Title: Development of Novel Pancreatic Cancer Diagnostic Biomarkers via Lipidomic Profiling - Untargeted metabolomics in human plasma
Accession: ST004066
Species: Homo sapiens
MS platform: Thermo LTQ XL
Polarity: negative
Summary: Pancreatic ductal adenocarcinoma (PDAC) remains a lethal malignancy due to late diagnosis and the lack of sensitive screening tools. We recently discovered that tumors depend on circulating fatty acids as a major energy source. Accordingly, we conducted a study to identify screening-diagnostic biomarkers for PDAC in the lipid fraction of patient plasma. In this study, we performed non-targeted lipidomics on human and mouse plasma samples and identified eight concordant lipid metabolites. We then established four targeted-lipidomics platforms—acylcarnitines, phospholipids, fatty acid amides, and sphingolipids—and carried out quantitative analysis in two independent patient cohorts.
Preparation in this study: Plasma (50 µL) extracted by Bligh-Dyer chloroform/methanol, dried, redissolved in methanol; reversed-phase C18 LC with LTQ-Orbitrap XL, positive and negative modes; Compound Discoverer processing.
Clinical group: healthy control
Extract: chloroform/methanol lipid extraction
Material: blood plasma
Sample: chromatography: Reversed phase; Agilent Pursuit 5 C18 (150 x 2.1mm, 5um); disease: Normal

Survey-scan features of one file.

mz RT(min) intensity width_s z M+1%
105.0 2.25 1.6e5 59 - -
187.1 2.30 8.9e4 49 - -
187.0 2.31 8.9e4 22 - -
267.1 2.46 1.5e5 6 - -
170.9 2.46 1.3e5 49 - -
141.0 2.46 1.2e5 45 - -
232.9 2.46 8.7e4 23 - -
229.2 2.46 7.8e4 6 - -
159.0 2.46 7.4e4 9 - -
243.2 2.53 5.8e4 5 - -
91.0 2.59 6.8e5 4 - -
481.3 2.59 6.8e4 3 - -
265.1 2.64 1.5e5 10 - -
175.0 2.69 2.8e5 86 - -
233.1 2.69 2.5e5 6 - -
242.9 2.69 8.9e4 39 - -
253.1 2.71 1.4e5 7 - -
238.9 2.72 7.8e4 36 - -
297.2 2.73 1.7e5 14 - -
119.9 2.74 6.5e4 5 - -
215.2 2.80 7.5e4 34 - -
113.0 2.84 1.0e6 96 - -
159.0 2.87 6.0e4 10 - -
201.1 2.90 7.5e4 40 - -
239.1 2.93 3.3e5 7 - -
311.2 2.98 5.4e5 11 1 17
181.0 2.98 1.8e5 84 - -
391.3 3.11 6.6e6 5 1 25
427.3 3.11 1.9e6 5 1 24
429.3 3.11 5.7e5 5 1 22
459.3 3.11 3.3e5 6 - -
449.3 3.11 2.5e5 7 - -
454.3 3.11 2.3e5 5 - -
91.0 3.12 4.9e5 14 - -
243.2 3.20 1.1e5 43 - -
241.2 3.21 6.7e4 4 - -
251.1 3.24 1.7e5 6 - -
293.2 3.24 1.2e5 5 - -
250.1 3.27 1.3e6 6 - -
325.2 3.27 7.1e5 11 1 17
249.0 3.27 1.1e5 23 - -
105.0 3.27 1.0e5 20 - -
215.2 3.27 8.4e4 38 - -
164.9 3.27 8.3e4 11 - -
170.9 3.27 7.9e4 4 - -
277.2 3.36 1.3e5 5 - -
323.2 3.37 5.5e5 5 - -
313.1 3.37 3.3e5 5 - -
243.2 3.37 1.6e5 11 - -
229.2 3.37 1.4e5 84 - -
315.1 3.37 1.3e5 4 - -
339.2 3.43 7.0e5 9 1 20
213.0 3.44 6.5e4 17 - -
243.2 3.50 1.7e5 25 - -
512.3 3.56 2.3e5 5 - -
586.3 3.56 1.2e5 5 - -
159.1 3.56 5.5e4 14 - -
498.3 3.57 8.3e4 4 - -
257.2 3.58 1.9e5 43 - -
562.3 3.60 7.3e4 2 - -
249.0 3.62 6.4e4 4 - -
283.2 3.62 5.2e4 11 - -
269.2 3.67 6.0e4 15 - -
378.2 3.68 1.0e5 4 - -
473.3 3.69 3.4e5 6 1 34
538.3 3.69 2.5e5 5 - -
145.1 3.70 5.7e4 16 - -
249.1 3.77 3.2e5 5 - -
271.2 3.77 2.0e5 48 - -
201.1 3.78 8.7e4 52 - -
612.3 3.80 1.7e5 5 - -
524.3 3.82 4.2e5 5 1 31
588.3 3.82 2.9e5 5 1 31
500.3 3.84 3.5e5 5 1 26
554.3 3.85 1.0e5 5 - -
564.3 3.86 1.6e6 6 1 29
476.3 3.88 7.7e5 4 1 26
285.2 3.90 2.6e5 33 - -
215.2 3.90 6.2e4 9 - -
379.2 3.95 2.1e5 4 - -
452.3 3.96 8.1e4 2 - -
311.3 3.96 6.6e4 9 - -
299.3 4.00 2.4e5 29 - -
566.3 4.02 8.4e4 4 - -
590.3 4.02 7.2e4 3 - -
213.0 4.05 3.4e4 2 - -
540.3 4.07 3.0e6 6 1 26
480.3 4.07 4.1e4 3 - -
452.3 4.10 3.2e5 5 1 21
530.3 4.10 1.5e5 8 - -
339.2 4.14 3.4e5 4 - -
313.3 4.14 2.4e5 4 - -
173.1 4.14 1.8e5 22 - -
145.1 4.14 7.6e4 5 - -
297.2 4.16 1.1e5 15 - -
566.3 4.17 1.1e6 5 1 31
478.3 4.17 2.7e5 4 - -
187.1 4.17 1.0e5 9 - -
556.3 4.17 9.7e4 3 - -
311.3 4.17 7.5e4 16 - -
159.1 4.17 6.6e4 4 - -
301.2 4.19 9.5e4 2 - -
229.2 4.19 8.9e4 23 - -
257.2 4.19 8.8e4 44 - -
215.2 4.19 7.3e4 18 - -
271.2 4.20 7.6e5 5 1 15
187.1 4.25 8.0e4 9 - -
436.3 4.27 1.1e5 4 - -
524.3 4.28 1.0e5 4 - -
201.1 4.28 8.1e4 22 - -
187.1 4.31 8.5e4 12 - -
250.1 4.31 5.7e4 5 - -
554.3 4.32 7.9e4 4 - -
465.3 4.35 1.0e5 8 - -
103.0 4.36 9.3e4 16 - -
363.2 4.39 2.1e5 4 - -
327.2 4.40 5.3e5 4 1 24
735.6 4.40 6.4e4 6 - -
303.2 4.44 1.9e5 4 - -
659.5 4.44 1.8e5 8 1 31
341.3 4.46 2.4e5 17 - -
479.4 4.47 1.4e5 7 - -
113.0 4.48 5.3e5 21 - -
349.3 4.48 4.8e5 3 - -
351.3 4.48 1.4e5 2 - -
181.0 4.48 1.1e5 17 - -
391.3 4.49 1.1e5 2 - -
279.2 4.51 4.2e5 3 - -
313.3 4.51 3.3e5 23 - -
325.3 4.51 1.0e5 26 - -
445.3 4.51 9.1e4 4 - -
367.3 4.51 8.7e4 3 - -
341.3 4.52 3.7e5 12 1 21
480.3 4.55 2.3e5 5 - -
568.4 4.56 9.3e5 6 1 29
558.3 4.57 7.1e4 2 - -
250.1 4.57 7.0e4 5 - -
187.1 4.58 9.6e4 12 - -
173.1 4.59 1.5e5 11 - -
201.1 4.59 8.8e4 10 - -
215.2 4.59 7.2e4 10 - -
91.0 4.59 6.8e4 9 - -
465.3 4.60 1.1e6 6 1 29
229.2 4.61 1.0e5 12 - -
243.2 4.62 8.7e4 13 - -
493.4 4.62 8.1e4 6 - -
479.3 4.71 8.0e4 3 - -
103.0 4.72 6.9e4 7 - -
113.0 4.76 7.8e5 22 - -
341.3 4.76 3.6e5 15 1 22
255.2 4.76 3.0e5 4 - -
369.3 4.76 2.8e5 3 - -
313.3 4.76 1.9e5 16 - -
249.0 4.76 1.3e5 12 - -
355.3 4.76 3.6e5 12 1 24
327.3 4.76 3.5e5 5 - -
181.0 4.76 1.8e5 12 - -
353.3 4.76 1.2e5 12 - -
367.3 4.76 1.1e5 9 - -
339.3 4.76 1.0e5 9 - -
381.3 4.76 9.9e4 10 - -
325.3 4.76 9.4e4 5 - -
441.3 4.76 8.9e4 3 - -
187.1 4.80 6.4e4 2 - -
281.2 4.83 5.1e5 4 1 18
317.2 4.83 1.5e5 4 - -
409.4 4.83 7.9e4 3 - -
139.0 4.83 7.5e4 10 - -
369.3 4.84 2.6e5 10 - -
395.3 4.85 6.3e4 5 - -
493.3 4.87 9.7e4 9 - -
425.4 4.87 9.0e4 3 - -
391.3 4.87 7.6e4 7 - -
334.3 4.88 1.9e5 4 - -
243.2 4.88 6.3e4 9 - -
393.3 4.89 2.1e5 5 - -
173.1 4.92 1.3e5 11 - -
229.2 4.92 9.7e4 16 - -
201.1 4.92 8.7e4 22 - -
215.2 4.92 5.6e4 5 - -
187.1 4.93 8.3e4 21 - -
377.3 4.98 7.3e5 5 1 21
379.3 4.98 2.2e5 4 - -
387.3 4.98 1.2e5 4 - -
404.3 4.99 1.1e5 3 - -
346.2 5.00 3.2e5 5 - -
564.3 5.00 3.1e5 5 1 35
103.0 5.01 9.3e4 24 - -
173.1 5.09 1.0e5 11 - -
250.1 5.10 5.0e4 12 - -
447.4 5.11 7.8e4 4 - -
215.1 5.11 5.5e4 12 - -
229.2 5.12 7.7e4 9 - -
201.1 5.12 6.8e4 8 - -
91.0 5.12 6.1e4 14 - -
215.2 5.14 5.0e4 6 - -
405.3 5.19 5.9e4 11 - -
391.3 5.19 5.8e4 12 - -
433.3 5.19 5.7e4 11 - -
419.3 5.20 6.4e4 12 - -
447.4 5.28 5.4e4 7 - -
283.3 5.30 1.7e5 5 - -
341.3 5.30 9.6e4 20 - -
319.2 5.30 7.9e4 2 - -
381.3 5.30 5.9e4 5 - -
165.0 5.30 5.2e4 9 - -
369.3 5.32 1.6e5 18 1 38
383.4 5.32 1.6e5 19 - -
397.4 5.32 1.4e5 15 - -
425.4 5.32 5.9e4 10 - -
409.4 5.32 4.9e4 4 - -
372.3 5.33 2.2e5 4 - -
411.4 5.33 1.2e5 14 - -
249.0 5.33 7.3e4 12 - -
374.3 5.33 7.2e4 3 - -
367.3 5.33 4.9e4 4 - -
353.3 5.34 6.5e4 4 - -
173.1 5.37 7.3e4 9 - -
229.2 5.39 8.9e4 12 - -
243.2 5.39 8.3e4 7 - -
187.1 5.39 8.2e4 5 - -
201.1 5.39 8.0e4 4 - -
173.1 5.40 1.1e5 8 - -
257.2 5.41 8.1e4 14 - -
215.2 5.41 7.4e4 5 - -
187.1 5.45 1.0e5 48 - -
215.1 5.45 6.8e4 40 - -
271.2 5.45 6.7e4 13 - -
243.2 5.46 9.8e4 14 - -
433.3 5.46 8.9e4 7 - -
139.0 5.46 8.8e4 32 - -
201.1 5.46 6.3e4 46 - -
405.3 5.47 1.4e5 5 - -
419.3 5.47 9.9e4 6 - -
447.4 5.47 8.9e4 7 - -
391.3 5.47 8.4e4 5 - -
165.0 5.47 6.9e4 22 - -
885.5 5.52 9.7e4 10 1 57
117.0 5.74 3.7e4 15 - -
355.3 5.76 6.0e4 8 - -
381.3 5.81 4.6e4 4 - -
425.4 5.84 3.7e4 20 - -
341.3 5.84 3.3e4 4 - -
213.0 5.90 3.4e4 6 - -
103.0 5.92 6.1e4 33 - -
271.2 5.92 4.5e4 12 - -
249.0 5.92 4.3e4 10 - -
91.0 5.92 3.5e4 6 - -
257.2 5.93 6.1e4 12 - -
271.2 6.00 5.2e4 46 - -
293.2 6.00 3.5e4 37 - -
341.3 6.00 3.3e4 34 - -
719.5 6.04 8.5e4 9 - -
327.3 6.04 4.1e4 51 - -
643.6 6.07 6.6e4 4 - -
285.2 6.07 5.5e4 40 - -
299.3 6.07 4.8e4 34 - -
313.3 6.07 4.3e4 59 - -
201.1 6.10 7.7e4 33 - -
229.2 6.10 7.3e4 11 - -
215.2 6.10 5.6e4 38 - -
173.1 6.11 1.1e5 41 - -
745.5 6.13 1.2e5 7 1 41
257.2 6.25 6.1e4 36 - -
355.3 6.25 2.4e4 12 - -
243.2 6.27 6.5e4 61 - -
103.0 6.27 2.9e4 14 - -
733.5 6.37 3.9e4 4 - -
187.1 6.40 7.9e4 60 - -
173.1 6.43 1.3e5 7 - -
201.1 6.44 7.0e4 24 - -
215.2 6.44 5.4e4 18 - -
383.4 6.45 3.7e4 5 - -
159.1 6.46 5.2e4 51 - -
145.1 6.46 4.9e4 42 - -
131.1 6.49 2.7e4 19 - -
138.0 6.50 3.4e4 33 - -
91.0 6.52 2.2e4 52 - -
824.5 6.53 5.4e4 7 1 49
826.6 6.64 3.9e4 5 1 51
800.5 6.64 1.6e4 3 - -
367.4 6.69 1.0e4 5 - -
747.6 6.70 2.7e5 9 1 44
737.5 6.72 1.2e4 6 - -
353.3 6.72 1.0e4 5 - -
395.4 6.75 1.2e4 5 - -
850.6 6.81 6.7e4 8 1 53
762.5 6.86 1.4e4 3 - -
776.5 6.90 1.9e4 4 - -
582.5 6.96 1.5e4 4 - -
826.6 6.97 1.0e5 8 1 49
802.6 7.13 1.6e5 12 1 46
250.1 7.23 1.2e5 34 1 15
828.6 7.23 4.8e4 18 1 50
201.1 7.26 3.4e4 7 - -
187.1 7.27 4.0e4 10 - -
229.2 7.27 3.0e4 13 - -
145.1 7.27 2.8e4 9 - -
215.2 7.27 2.5e4 13 - -
257.2 7.27 2.5e4 10 - -
138.0 7.27 2.4e4 7 - -
271.2 7.27 2.2e4 11 - -
285.2 7.27 2.2e4 11 - -
239.1 7.27 1.7e4 33 - -
293.2 7.28 1.6e4 4 - -
299.3 7.35 2.3e4 10 - -
772.5 7.37 2.8e4 5 - -
722.5 7.38 2.1e5 6 1 47
423.4 7.43 5.0e4 10 - -
437.4 7.44 3.8e4 9 - -
367.4 7.45 2.4e4 5 - -
113.0 7.48 7.4e5 8 - -
748.5 7.48 2.9e5 6 1 44
381.4 7.48 6.4e4 10 - -
409.4 7.48 5.6e4 10 - -
395.4 7.48 5.5e4 10 - -
285.2 7.48 3.8e4 12 - -
299.3 7.48 3.8e4 16 - -
257.2 7.48 3.6e4 9 - -
271.2 7.48 3.4e4 13 - -
243.2 7.48 3.3e4 24 - -
327.3 7.48 3.1e4 19 - -
229.2 7.48 3.0e4 12 - -
355.3 7.48 2.9e4 15 - -
439.4 7.48 2.4e4 9 - -
698.5 7.50 7.7e4 5 1 40
369.3 7.50 2.5e4 7 - -
243.2 7.51 3.9e4 16 - -
257.2 7.51 3.5e4 5 - -
187.1 7.51 3.5e4 24 - -
313.3 7.51 3.3e4 17 - -
341.3 7.51 3.1e4 16 - -
271.2 7.53 3.5e4 11 - -
169.0 7.53 2.0e4 50 - -
173.1 7.57 7.0e4 5 - -
201.1 7.58 3.5e4 15 - -
138.0 7.60 2.7e4 9 - -
812.6 7.60 1.8e4 5 - -
775.6 7.65 5.2e4 7 1 52
91.0 7.68 1.9e4 36 - -
778.6 7.71 2.3e4 6 - -
878.6 7.71 1.8e4 6 - -
251.1 7.72 2.1e4 37 - -
804.6 7.82 1.2e5 11 1 45
854.6 7.92 4.5e4 9 - -
855.6 7.97 2.4e4 9 - -
313.3 7.98 1.3e4 5 - -
173.1 7.99 5.4e4 15 - -
250.1 8.05 1.3e5 51 - -
830.6 8.09 1.0e5 16 1 49
201.1 8.24 3.6e4 7 - -
243.2 8.27 3.6e4 22 - -
201.1 8.29 5.1e4 4 - -
173.1 8.31 9.9e4 15 - -
215.2 8.32 4.1e4 10 - -
229.2 8.36 5.0e4 25 - -
341.3 8.36 2.0e4 10 - -
750.5 8.45 3.9e4 8 - -
169.0 8.45 2.1e4 16 - -
856.6 8.53 2.4e4 6 - -
215.2 8.60 4.1e4 8 - -
243.2 8.61 4.6e4 22 - -
293.2 8.64 2.4e4 47 - -
173.1 8.65 1.2e5 32 - -
243.2 8.65 5.0e4 10 - -
145.1 8.65 4.9e4 49 - -
159.1 8.65 4.7e4 48 - -
341.3 8.65 2.5e4 10 - -
201.1 8.67 6.1e4 6 - -
215.2 8.69 4.9e4 7 - -
131.1 8.69 2.7e4 49 - -
187.1 8.74 8.1e4 45 - -
341.3 8.82 1.6e4 11 - -
803.6 8.88 3.7e4 9 1 51
91.0 8.88 2.0e4 10 - -
832.6 9.06 2.3e4 12 - -
829.6 9.06 1.9e4 17 - -
855.7 9.14 3.4e4 14 1 60
91.0 9.24 2.2e4 12 - -
243.2 9.30 5.7e4 6 - -
201.1 9.33 6.4e4 8 - -
341.3 9.33 2.5e4 10 - -
243.2 9.35 4.8e4 10 - -
175.0 9.44 2.4e4 13 - -
201.1 9.48 5.9e4 5 - -
201.1 9.57 6.0e4 8 - -
169.0 9.57 2.1e4 8 - -
243.2 9.63 5.5e4 34 - -
215.2 9.64 4.7e4 6 - -
215.2 9.77 4.5e4 17 - -
187.1 9.80 4.0e4 67 - -
313.3 9.86 3.1e4 69 - -
201.1 9.96 6.3e4 14 - -
257.2 9.99 4.9e4 66 - -
215.2 9.99 4.8e4 19 - -
271.2 9.99 4.3e4 67 - -
299.3 9.99 3.7e4 68 - -
327.3 9.99 2.9e4 67 - -
139.0 10.07 2.8e4 52 - -
113.0 10.08 3.4e5 64 - -
